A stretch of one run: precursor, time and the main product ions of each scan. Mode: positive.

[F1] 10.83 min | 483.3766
481.5527	6602
481.3349	1232
481.2603	4595
480.5507	6797
469.3268	1355
468.3216	1404
442.3026	2598
441.2955	10000
419.3141	3499
318.0058	1084

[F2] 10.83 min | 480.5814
468.3255	1406
442.3004	2100
441.2971	10000
440.1605	1244
424.3451	1147
319.9977	1470
318.0038	2019
299.9940	1988
172.1135	1696
167.9931	1340

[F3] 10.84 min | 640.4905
638.6732	5813
638.4473	9690
637.4442	7212
637.3264	6591
555.3556	5429
513.3187	4729
405.2406	5118
345.2010	10000
331.2287	5429
174.1535	4884

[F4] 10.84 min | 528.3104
526.3464	6134
526.2942	5583
525.6126	4619
525.3939	7584
525.3482	5171
525.2896	10000
456.6671	3655
319.1288	3585
116.0553	6276
113.1006	4619

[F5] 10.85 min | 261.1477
259.2755	3366
259.1190	10000
259.0714	4796
244.2499	3877
240.7448	5717
219.1546	3877
204.1105	4592
171.0574	4387
95.0885	7550

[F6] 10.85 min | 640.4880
637.4423	10000
481.3604	4707
361.2438	4875
349.2286	4623
331.2220	4875
315.1974	6221
263.1360	5380
227.1366	5212
187.1076	4623
109.0274	4707

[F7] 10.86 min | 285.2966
275.2589	792
268.2974	650
258.2487	2115
257.2467	10000
242.9174	436
201.1846	626
187.1712	674
163.1467	444
135.1153	563
131.1056	428

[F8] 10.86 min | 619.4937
617.4253	9240
617.3517	3419
617.2863	2870
405.2608	3207
345.2097	3207
341.2094	2954
280.1179	3377
279.1213	10000
267.1173	3207
211.0552	3038

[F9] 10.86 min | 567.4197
565.3919	2125
565.3298	2325
564.4356	2649
511.3157	2225
498.3150	3826
481.2914	2600
285.2794	10000
257.2450	4075
226.9504	2600
158.9635	2600

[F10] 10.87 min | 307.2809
305.2055	4138
305.1573	10000
304.3041	595
289.2237	582
262.0971	582
238.9044	570
226.9532	595
149.0980	570
145.0673	532
141.0895	519

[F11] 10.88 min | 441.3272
439.5031	7406
439.3407	1166
438.5003	10000
438.2284	930
424.8984	708
317.8951	747
315.1777	708
216.2676	681
189.0095	668
163.1595	721

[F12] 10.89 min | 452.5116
450.7558	3733
450.3030	10000
449.3570	4700
398.3217	3372
375.8141	3673
319.2195	5179
249.1980	3132
200.2007	3312
198.1044	3794
147.1096	3072

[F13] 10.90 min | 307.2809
305.2429	847
305.2063	4695
305.1568	10000
272.8803	585
217.1613	710
202.1361	635
185.9115	523
178.8539	511
177.0512	511
175.1523	511

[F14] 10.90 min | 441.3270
439.5061	6636
439.1180	749
438.5000	10000
399.7094	580
352.7827	591
315.1533	802
315.1017	591
197.9505	549
193.1914	928
186.2237	538

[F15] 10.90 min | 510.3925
508.5782	10000
508.3933	1082
507.3630	1067
507.3198	1468
451.5254	912
441.2973	850
413.3359	896
340.3587	1143
270.3220	819
121.0647	850

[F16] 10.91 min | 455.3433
453.4837	10000
453.3003	4967
453.2153	4401
452.4813	7794
414.2751	2891
413.2618	5469
355.2729	3456
318.1827	3018
162.1088	2829
116.0463	3205

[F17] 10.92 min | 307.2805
305.2948	677
305.2065	2598
305.1602	10000
264.8692	662
261.1253	662
220.9376	756
216.2240	724
137.0927	756
135.1122	819
129.9006	898

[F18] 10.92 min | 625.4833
623.4263	6961
623.3667	5998
622.4592	4035
608.4366	4854
607.4355	10000
580.4063	5071
540.3852	6961
539.3615	4106
499.3389	4213
498.3809	4177

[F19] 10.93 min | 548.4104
545.3940	6177
337.2319	3202
327.2301	5000
259.1265	10000
247.1448	3371
242.9328	3089
203.1033	5897
193.0821	7191
179.1283	3145
150.1255	2865

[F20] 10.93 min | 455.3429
453.4878	6231
453.3479	5000
452.4801	10000
386.8672	3935
320.0210	4099
300.9911	4344
244.0788	3771
236.9493	4016
228.2296	3852
205.0127	3607

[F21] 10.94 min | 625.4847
623.4286	10000
623.3701	3739
609.4332	4675
607.4337	6911
580.4082	3343
499.3388	3315
487.3333	3315
458.3335	4619
457.3367	3598
374.2368	3143

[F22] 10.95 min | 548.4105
545.3763	3927
505.3270	2648
387.2530	2831
327.2274	2603
244.0796	4521
219.0963	3470
203.1036	10000
193.0862	4886
165.1206	4201
147.1172	2603

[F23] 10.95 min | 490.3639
433.3385	1514
302.2157	4399
301.2144	10000
279.1731	3913
242.2822	1943
212.1053	6199
205.1127	1571
151.1540	1571
147.1207	1571
135.1151	1715

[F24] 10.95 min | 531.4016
529.3810	4787
529.3092	2458
528.3716	2007
471.3593	1942
350.2389	1942
349.2316	10000
317.1618	1973
226.9531	2911
205.1131	3170
180.1501	1909

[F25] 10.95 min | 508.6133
506.5534	7333
506.3811	5068
506.3322	5068
505.3817	10000
505.3225	4401
399.1693	5333
283.8243	4000
270.3140	4734
256.3027	7068
256.2657	5802

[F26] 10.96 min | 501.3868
489.3033	3520
362.9261	4080
321.2387	3185
320.2220	6651
226.9498	10000
207.0962	5925
204.1145	3018
203.1021	7155
184.8866	3744
158.9610	6485

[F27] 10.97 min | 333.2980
331.2033	10000
331.1313	2222
328.9258	2122
292.1252	3081
287.1565	2222
286.0615	2172
265.9587	2425
237.1638	2475
221.9654	2576
172.1144	4041

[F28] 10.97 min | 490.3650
488.3286	1492
487.3777	2404
487.3437	1796
452.2028	1713
302.2119	1657
301.2117	10000
232.1095	1603
212.1074	6051
145.1059	1519
107.0828	1519

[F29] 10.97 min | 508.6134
506.5548	7418
506.5346	6740
506.4633	6291
506.3847	6404
506.3341	8763
505.3867	7418
438.2572	6068
307.2837	6404
284.2879	10000
156.1393	6966

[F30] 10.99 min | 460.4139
457.3165	1305
442.3759	845
441.3650	1096
427.3519	751
218.1237	3005
217.1172	10000
216.1119	960
191.1028	1284
177.0802	751
176.0911	647

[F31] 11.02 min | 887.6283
885.6403	4923
869.5544	5499
609.2670	6806
593.2701	3847
592.2613	9192
591.2628	10000
559.2335	5114
549.2529	4578
455.3076	3269
106.9511	3231

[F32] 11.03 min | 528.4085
526.2893	3539
525.6095	5414
525.3607	3107
525.2869	4647
345.2346	3478
317.2084	3632
226.9488	3417
203.1037	10000
158.9621	2831
133.1049	2001

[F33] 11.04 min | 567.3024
564.4312	4824
499.3630	4186
430.9170	4540
362.9263	6807
297.0038	3758
265.9563	4186
237.1716	3688
237.1384	3758
226.9553	6169
158.9661	10000

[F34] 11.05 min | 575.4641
573.8577	1622
573.6188	2048
573.4110	10000
527.3640	1835
505.3304	3244
447.3081	1781
446.3412	1808
399.2876	1888
363.2510	4814
263.1580	4627

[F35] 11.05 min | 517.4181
515.3712	10000
502.3796	4415
452.3440	4506
441.2995	5945
415.3056	6038
323.2415	4686
305.2050	4773
297.1376	5134
226.9508	4415
214.1144	5134

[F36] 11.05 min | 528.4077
526.2878	3761
525.3618	2375
525.2858	5303
481.3368	1465
415.2791	1592
317.2051	1667
315.1963	1389
221.1147	1288
203.1068	10000
175.1242	1313

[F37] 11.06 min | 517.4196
515.3679	9401
441.2858	3234
328.2323	3294
327.2282	4374
312.3248	3115
306.2102	4492
305.2064	10000
240.0940	3055
235.1304	3055
163.1193	3654

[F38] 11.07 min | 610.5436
608.4399	8526
607.4225	8607
541.3887	4263
351.2550	9839
335.2549	4507
334.2135	4427
261.1427	4017
256.1954	5493
247.1342	5573
235.1283	10000

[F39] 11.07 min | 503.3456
501.3548	10000
463.3252	4015
438.2411	6211
415.3219	5528
414.8150	4090
388.8510	3789
275.1673	3637
232.1340	3863
184.8947	3637
93.0676	4090

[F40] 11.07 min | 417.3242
415.3615	7680
414.3797	6952
399.3364	5732
361.2669	5732
349.1818	9265
328.2480	5243
321.1404	5732
209.1140	5732
154.0279	5121
149.0241	10000

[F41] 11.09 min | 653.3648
651.4495	521
651.3209	10000
587.4270	674
441.1420	1467
440.1449	572
439.1404	1617
360.2248	939
359.2184	4062
343.0671	674
341.2067	1578

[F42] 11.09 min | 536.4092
534.3533	2487
533.3782	1520
306.2437	3696
305.2473	10000
284.2937	1382
259.2026	1865
191.1208	1469
190.1237	3022
135.1178	1503
119.0825	1727

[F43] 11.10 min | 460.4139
458.2848	8206
457.3189	4275
442.3771	7239
441.3700	7861
415.2524	4550
393.2045	4000
385.3459	4414
162.0984	10000
161.0975	4069
158.9620	5722

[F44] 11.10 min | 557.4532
555.3996	10000
554.3953	4448
367.1681	4336
355.1559	2624
353.1499	3535
293.2032	2776
265.1765	2776
240.2292	3041
238.1241	2548
237.1252	2510

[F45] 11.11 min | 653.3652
651.3259	10000
587.4241	550
441.1436	1853
440.1482	550
439.1443	2019
360.2214	1155
359.2191	4172
343.0673	535
342.2133	614
341.2092	1978

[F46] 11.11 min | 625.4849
623.4229	3619
579.3959	3131
427.3172	3131
410.3169	2700
335.2209	2298
334.2065	2729
261.1469	2500
221.1142	10000
208.1052	3475
207.1009	2815

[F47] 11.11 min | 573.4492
571.4260	3801
571.3919	5940
570.3149	2332
504.3747	7280
503.3697	10000
434.2924	2268
291.2014	2235
249.1078	2204
237.1613	1885
221.1134	3705

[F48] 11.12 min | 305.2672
303.2139	3167
303.1108	3418
249.1895	4250
231.2073	4002
175.1503	3252
158.9574	3084
157.1005	3584
121.1001	10000
114.0189	3500
95.0906	3084

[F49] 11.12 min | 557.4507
555.4033	10000
554.6166	930
554.3903	1236
514.4067	1383
489.3500	820
455.3138	820
353.1501	1310
343.2186	1592
293.2066	2803
237.1245	894

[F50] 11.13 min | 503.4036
501.3900	4074
501.3512	10000
500.5174	2946
500.3745	4328
474.2444	2800
458.7233	2363
437.2306	2727
371.1668	2800
321.8793	2327
320.8553	3055

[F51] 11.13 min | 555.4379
553.3837	10000
552.3489	4581
353.1500	4442
345.2311	3530
343.2257	7200
293.2093	6258
255.2865	3636
167.9918	6608
166.9861	3322
122.0964	3147

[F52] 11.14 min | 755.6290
753.5571	8634
445.2961	4789
413.2640	5843
411.2843	3474
411.2520	3316
384.2281	3210
259.1643	5213
230.1260	3791
229.1174	10000
189.0922	3949

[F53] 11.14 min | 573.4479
571.4683	1213
571.3923	1120
571.3481	935
570.4343	889
505.3713	1906
504.3747	3660
503.3699	10000
387.1539	1132
293.2460	889
258.1589	924

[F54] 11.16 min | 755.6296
753.5621	8868
445.2924	4198
414.2766	4386
413.2645	10000
411.2390	4105
395.2477	5707
361.1913	4811
311.1884	4105
245.1504	5847
229.1180	6228

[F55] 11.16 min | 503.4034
501.3522	8795
500.3730	10000
461.3617	9892
457.2796	7916
393.2041	5605
333.1271	7253
319.0222	5825
253.0814	5937
252.8978	5717
121.1001	6045

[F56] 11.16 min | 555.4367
553.8850	1402
553.3848	10000
552.5939	1303
552.3537	1169
461.3957	1035
351.2239	1235
343.2301	1702
305.2504	1169
293.2113	1118
150.1319	1002

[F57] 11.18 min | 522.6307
520.5778	9938
520.4055	5781
519.6317	3615
519.3860	8916
321.2728	4396
320.8612	4458
272.3184	3194
270.3130	10000
223.0367	5059
184.8935	4758

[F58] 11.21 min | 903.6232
663.3082	1518
662.3044	6043
661.3004	10000
576.2667	1943
575.2628	7558
548.2764	931
547.2664	1294
515.2418	3589
473.2302	1427
462.2362	883

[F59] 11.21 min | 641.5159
639.4548	5597
639.4075	10000
638.3271	1914
539.4041	1865
503.3666	2559
433.2882	1818
379.2445	1818
361.2317	3395
333.2376	8392
331.2248	2655

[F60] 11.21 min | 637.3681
635.4557	1803
635.4205	2617
635.3233	10000
556.4260	2050
555.3978	6221
503.3684	1926
361.2364	4419
343.2245	2124
333.2368	6616
321.2359	1951

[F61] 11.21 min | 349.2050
347.2532	10000
347.1632	5039
347.1202	3130
334.3221	3586
315.3068	4275
255.0570	3357
216.1713	3130
196.1013	3205
139.1532	3586
96.0925	3282

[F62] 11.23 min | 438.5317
425.3177	5584
396.4054	5973
394.3481	5845
320.8722	5973
310.2314	8567
303.1285	6105
223.1201	6882
222.0979	6105
214.2520	10000
76.9073	7662

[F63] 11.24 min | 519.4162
517.3839	10000
517.2048	1368
516.3646	1111
475.3618	1347
435.2870	1176
271.1309	1111
270.3170	3077
268.3004	1283
249.1604	1240
123.1164	1111

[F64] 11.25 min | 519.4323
517.3820	10000
317.8960	1567
275.1975	1729
270.3160	1865
264.2998	1974
243.1131	1459
235.1670	2055
222.1139	2703
221.1128	1595
109.0733	1865

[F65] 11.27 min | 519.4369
517.3756	10000

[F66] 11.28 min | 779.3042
777.5250	2749
777.2518	4966
510.9708	1862
424.9558	3654
423.9632	1969
422.9582	10000
420.9579	2872
403.0513	2395
244.9579	4185
242.9601	3263

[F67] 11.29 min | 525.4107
523.5992	6597
522.5969	10000
522.4080	1035
270.3078	470

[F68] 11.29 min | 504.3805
502.3517	2000
489.3485	1767
488.3232	3367
487.3177	3534
468.1803	3501
318.0026	3035
315.2297	5267
263.0658	10000
212.1050	2100
149.0982	1767

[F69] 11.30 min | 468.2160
466.5312	10000
466.3311	3591
320.0121	2136
319.0070	1456
318.0018	1359
287.0922	1287
254.0631	1359
204.0905	1967
197.0589	1481
169.0666	1359

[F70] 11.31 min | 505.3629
468.1853	6104
437.2284	2202
328.0002	2004
318.0051	6719
315.2268	2644
303.2652	2224
299.9960	10000
263.0672	2445
208.0472	3105
172.1133	6060

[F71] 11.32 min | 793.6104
791.3872	6086
790.6235	4162
789.3737	4101
724.4847	6212
723.4738	10000
417.2627	3851
411.2637	4719
373.1999	3727
329.2474	3603
200.1044	3603

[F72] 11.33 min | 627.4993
625.4430	10000
625.3142	2256
624.4200	3506
609.4605	2950
540.3799	2569
539.3665	3819
501.3546	2326
461.3523	2013
285.1423	2013
149.0960	2950

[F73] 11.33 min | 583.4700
581.4152	10000
581.2705	5296
580.6296	9245
580.4058	6638
525.3964	9580
487.3747	5124
372.2240	4957
293.2033	4623
259.1580	5883
217.1207	4790

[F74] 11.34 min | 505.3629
503.3652	1220
502.3381	1205
468.1841	9595
328.0001	3826
318.0058	7065
299.9953	10000
234.0350	2048
208.0791	1355
204.0878	2169
172.1159	3403

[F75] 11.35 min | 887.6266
885.6401	2984
855.5453	2328
828.5341	3015
827.5504	2626
755.5773	4298
610.2698	3432
609.2748	4357
591.2587	10000
537.2393	2477
311.2002	2866

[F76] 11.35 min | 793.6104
791.5601	6200
791.5006	10000
767.6039	5555
724.4833	7403
723.4766	9814
469.3281	5555
396.2885	5183
315.1907	6759
259.1195	6293
100.0937	6293

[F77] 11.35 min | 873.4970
707.2472	1888
705.2498	2739
473.1025	1605
472.1070	1605
471.1034	2118
331.9699	1223
318.0052	2522
299.9944	3123
173.1196	1583
172.1143	10000

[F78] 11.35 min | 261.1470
259.2812	6827
259.0793	6670
224.9286	6827
215.1400	10000
169.8286	7620
167.1754	6351

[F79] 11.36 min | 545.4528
543.3936	6866
488.5353	2048
481.2867	2369
335.2511	2249
334.2395	3453
333.2378	10000
299.1974	3453
199.1512	2489
169.9868	2048
163.0733	2048

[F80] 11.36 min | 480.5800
478.9319	10000
478.4849	7377
477.4011	6722
448.2423	7539
419.2408	8198
411.1063	7209
256.2677	9180
240.1155	7209
168.9583	7209
154.0822	7868

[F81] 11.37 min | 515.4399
513.4904	756
471.5081	748
322.0626	994
305.0555	887
304.0450	961
238.1602	1207
237.1551	10000
194.1578	682
193.1561	8667
172.1498	1331

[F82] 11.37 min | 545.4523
543.5078	10000
543.3483	2534
542.4955	2356
542.4263	2223
477.0406	2534
376.4346	2267
353.3607	2445
333.3024	5735
223.1728	2089
169.1355	2356

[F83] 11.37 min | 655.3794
653.5863	1196
653.4622	10000
575.3797	1179
444.2443	1680
443.2459	2052
441.2474	3731
362.3073	3328
361.3047	3311
343.2898	1454
265.1915	1196

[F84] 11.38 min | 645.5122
643.6036	6403
643.5781	6344
642.6006	9102
642.4344	4967
628.5805	10000
599.5515	5687
559.4967	5627
519.4848	6823
519.4761	9814
226.9920	5445

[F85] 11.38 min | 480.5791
442.3800	9120
441.3894	7545
333.3438	7895
329.2031	8068
215.1701	8068
171.0765	8769
163.1814	8246
157.1214	8769
116.9220	10000
97.1208	8419

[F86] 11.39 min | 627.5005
625.6832	4210
610.6864	4299
609.6862	4897
581.6404	6062
542.6010	4180
541.5952	8420
540.6205	4716
501.5492	6329
500.5767	10000
247.2274	5284

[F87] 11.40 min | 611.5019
609.6860	10000
609.6008	1218
608.9053	1140
608.6684	1690
608.6215	1257
439.4835	1513
373.3607	1434
347.3547	1847
319.3484	1414
317.3382	1238

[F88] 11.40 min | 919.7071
917.9800	10000
683.5515	7628
666.8847	5788
634.6924	5965
520.5370	5702
495.7653	7808
405.3779	8859
389.3819	5788
377.3831	6840
335.2869	5702

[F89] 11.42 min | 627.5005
625.6895	3492
610.6960	3310
609.6833	7399
582.6442	3824
581.6430	10000
542.5985	4851
541.5995	9015
540.6219	3116
501.5475	8551
500.5774	6050

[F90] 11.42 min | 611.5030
609.6733	10000
608.9025	2866
506.5637	2397
350.3679	1783
348.3626	2571
347.3543	3450
343.3654	1812
321.3632	2308
319.3517	2134
259.2399	1725

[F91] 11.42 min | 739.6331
736.6181	6585
497.5146	2834
398.4272	2439
397.4256	8260
395.4027	2377
361.3402	2713
245.2430	3140
233.2059	10000
230.2129	2774
229.2110	3658

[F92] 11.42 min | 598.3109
596.6730	3176
596.6202	2793
595.6592	3298
595.6146	3726
516.5479	5635
495.5574	6318
494.5557	10000
362.3625	2367
361.3587	7192
156.1954	2122

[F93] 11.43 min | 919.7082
817.8478	6350
716.7164	8903
715.7150	9852
642.7259	10000
590.5661	6060
589.5621	7959
573.5583	10000
571.5416	7078
516.5305	6936
419.3555	6202

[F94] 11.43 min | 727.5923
725.8278	10000
725.7843	6002
686.6992	4517
685.7078	9225
645.7242	6518
385.3834	9353
301.2944	8970
259.2303	4645
233.2018	9553
217.2084	4517

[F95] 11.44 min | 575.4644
573.5259	8537
572.5488	3277
528.4859	1250
511.3770	2242
496.4727	1163
367.2408	1451
262.2018	1135
261.1956	1897
221.1567	10000
156.1665	1207

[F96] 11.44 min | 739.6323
737.7068	2654
737.6389	2983
736.4653	3662
413.3412	4080
397.3448	2939
333.2328	4363
313.2719	4276
245.1985	5418
243.1822	2281
233.1596	10000

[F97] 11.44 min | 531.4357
529.4817	9625
529.4184	6457
347.3220	3375
341.3082	2625
334.3076	2835
333.3045	5251
319.2884	2376
263.2122	5377
226.9914	4793
203.1411	10000

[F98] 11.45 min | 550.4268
548.5253	10000
547.4874	7525
505.7653	4950
481.3561	8119
362.4315	4950
333.9219	5050
244.9670	5444
229.1653	5644
172.1503	5444
165.1596	9606

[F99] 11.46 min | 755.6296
753.7056	3842
753.3608	1780
513.4213	1729
413.3447	3087
345.2718	2473
325.2759	2062
277.1922	2676
261.1964	1403
245.1973	10000
177.1229	2457

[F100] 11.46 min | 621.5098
619.5663	3247
618.5322	4012
507.4697	2865
477.4514	3087
435.3871	2706
408.3659	3120
407.3542	6940
211.0968	10000
152.0735	3280
138.0539	2675

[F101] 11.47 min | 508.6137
470.2733	4409
468.2755	4266
330.0628	2545
328.0699	2429
320.0690	2687
318.0671	6490
302.0530	4394
300.0535	10000
204.1253	2802
172.1476	5143

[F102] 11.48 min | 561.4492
559.5387	10000
558.5294	3823
422.3203	1444
377.2525	1444
354.2938	1310
350.3002	1364
333.2465	1524
321.2568	1577
234.1674	1444
229.1718	1310

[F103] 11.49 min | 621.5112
507.4659	3232
478.4558	3001
477.4458	5268
407.3554	10000
394.3459	3905
295.2080	2850
211.0981	9861
198.0866	3168
139.0643	2506
138.0554	3677

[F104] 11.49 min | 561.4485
561.4409	957
559.5431	10000
559.4909	3687
558.7972	940
558.5250	1009
501.4878	1791
333.3011	1165
295.2224	904
190.2094	957
149.1521	940

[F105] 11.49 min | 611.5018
609.5669	10000
608.7747	952
331.2949	1717
322.3090	983
321.3007	1794
320.2820	1514
319.2854	4369
317.2747	1279
313.2712	1295
97.0132	905

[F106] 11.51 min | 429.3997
427.3083	2939
331.2661	2245
294.9413	3225
226.9494	10000
177.0892	3102
175.1095	4653
165.0903	9185
141.1634	2286
139.1513	2368
135.1126	2530

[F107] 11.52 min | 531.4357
529.3842	3783
529.3412	2845
513.3899	1876
349.2627	2492
347.2472	3958
263.1593	9356
235.1314	8150
226.9482	1935
204.1054	2288
203.1050	10000

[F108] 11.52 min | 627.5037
625.4475	10000
624.4778	1373
623.4803	957
489.3848	790
362.2402	749
334.1775	930
333.1935	1415
285.1822	2732
221.1146	1539
207.1006	943

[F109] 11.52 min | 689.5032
689.4999	1388
687.4837	1238
643.4518	1565
623.4822	1497
622.4722	6094
621.4687	10000
449.3232	1401
407.2766	2163
301.2146	1660
211.0596	1251

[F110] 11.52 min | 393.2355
391.2728	6716
391.2413	5523
391.2068	10000
386.3243	6716
322.2652	5821
221.1246	6716
131.9642	6270
124.8964	7311

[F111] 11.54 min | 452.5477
450.4584	3576
450.3664	3486
450.2979	5319
449.3621	10000
433.4807	4860
421.3269	4128
413.2634	3576
354.8771	5319
305.2856	3393
187.0817	4035

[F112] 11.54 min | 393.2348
391.2026	6000
352.0970	8503
351.1789	9834
323.1451	7166
287.1981	6000
259.1235	6500
239.1858	10000
205.1190	6669
188.9832	8669
158.9625	8669

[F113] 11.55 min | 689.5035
689.5009	1826
687.4888	1185
687.4425	1826
643.4507	1910
623.4785	1113
622.4742	4570
621.4714	10000
520.3728	2974
519.3656	4521
139.0341	1100

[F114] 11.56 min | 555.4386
553.8881	1939
553.4172	4486
553.3803	3084
552.6133	1636
345.2372	3364
344.2290	1682
343.2238	10000
293.2094	2126
242.1174	1799
165.1274	2688

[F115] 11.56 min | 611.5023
609.6716	1063
609.4490	10000
609.3634	1046
608.5051	1235
520.5799	1201
338.0862	1149
331.2317	1801
321.2415	1252
319.2247	2847
317.2101	1801

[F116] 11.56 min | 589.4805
587.6392	3070
587.5480	3386
587.4297	10000
586.4642	2915
555.8469	2126
520.4103	2166
362.2350	2402
361.2336	2481
349.2203	2323
299.2069	2205

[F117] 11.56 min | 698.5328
696.4847	10000
696.3835	5958
696.0225	4088
695.4806	4336
649.4770	3498
566.8937	4286
487.3345	3251
430.9181	4580
329.2091	2857
226.9496	3399

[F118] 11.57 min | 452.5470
449.3774	7456
433.3362	7288
385.2348	7119
243.2848	7794
204.0774	7288
195.1789	10000
187.0378	7119
165.1699	9662
141.1283	8475
93.0718	7288

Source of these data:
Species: Cyanobacteria
Instrument: maXis
Preparation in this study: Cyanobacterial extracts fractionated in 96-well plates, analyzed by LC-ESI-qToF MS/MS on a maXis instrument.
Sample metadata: method: LC-ESI-qToF MS/MS, maXis
Data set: Cyanobacteria
Repository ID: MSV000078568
